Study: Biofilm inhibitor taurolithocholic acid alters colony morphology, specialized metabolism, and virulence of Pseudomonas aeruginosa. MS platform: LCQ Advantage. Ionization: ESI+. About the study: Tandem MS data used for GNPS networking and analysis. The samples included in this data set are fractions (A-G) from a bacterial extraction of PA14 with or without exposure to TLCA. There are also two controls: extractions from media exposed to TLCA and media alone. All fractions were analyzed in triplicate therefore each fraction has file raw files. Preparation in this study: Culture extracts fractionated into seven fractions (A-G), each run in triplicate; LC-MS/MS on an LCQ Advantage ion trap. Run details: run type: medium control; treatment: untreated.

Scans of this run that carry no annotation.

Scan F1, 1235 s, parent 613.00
strong (>30%): 354.85 355.89 357.74
medium (5-30%): 270.80 286.56 298.09 300.82 356.92 387.96 613.16

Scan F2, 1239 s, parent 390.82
strong (>30%): 148.87 166.64 278.67
medium (5-30%): 260.51
weak (<5%): 112.60 259.85 277.94

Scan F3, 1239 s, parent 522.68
strong (>30%): 365.07 365.91 390.76 392.37 406.19 416.72 462.38 471.91 492.89 523.06

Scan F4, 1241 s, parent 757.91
strong (>30%): 280.77 298.46 502.69
medium (5-30%): 266.67 312.23 344.12 358.30 428.71 588.10 628.60

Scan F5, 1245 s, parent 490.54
strong (>30%): 266.65 343.90 378.66 404.65 409.99 426.58
medium (5-30%): 265.49 298.38 377.91 490.75

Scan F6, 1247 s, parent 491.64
strong (>30%): 266.57 378.72 410.49
medium (5-30%): 267.70 334.12 352.50 379.72 409.45 411.39 491.71

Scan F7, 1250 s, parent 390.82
strong (>30%): 148.87 166.66 278.65
medium (5-30%): 259.77 260.51
weak (<5%): 112.51 162.86 166.00

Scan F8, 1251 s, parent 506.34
strong (>30%): 296.62 479.09 484.16 487.94 488.93
medium (5-30%): 244.57 253.79 348.16 424.87 456.78

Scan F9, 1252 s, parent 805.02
strong (>30%): 413.03 413.99
weak (<5%): 412.43 566.00 805.17

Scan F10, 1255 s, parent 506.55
strong (>30%): 148.51 393.40 421.46 451.35 459.69 460.97 478.13 490.16 491.67 500.96

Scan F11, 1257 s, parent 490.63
strong (>30%): 266.64 378.83 409.84
medium (5-30%): 248.88 297.20 298.37 377.62 444.90 448.54 477.88

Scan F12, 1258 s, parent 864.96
strong (>30%): 334.53 474.87 492.21 505.87 506.49 865.25
medium (5-30%): 352.42 394.18 489.08 491.20
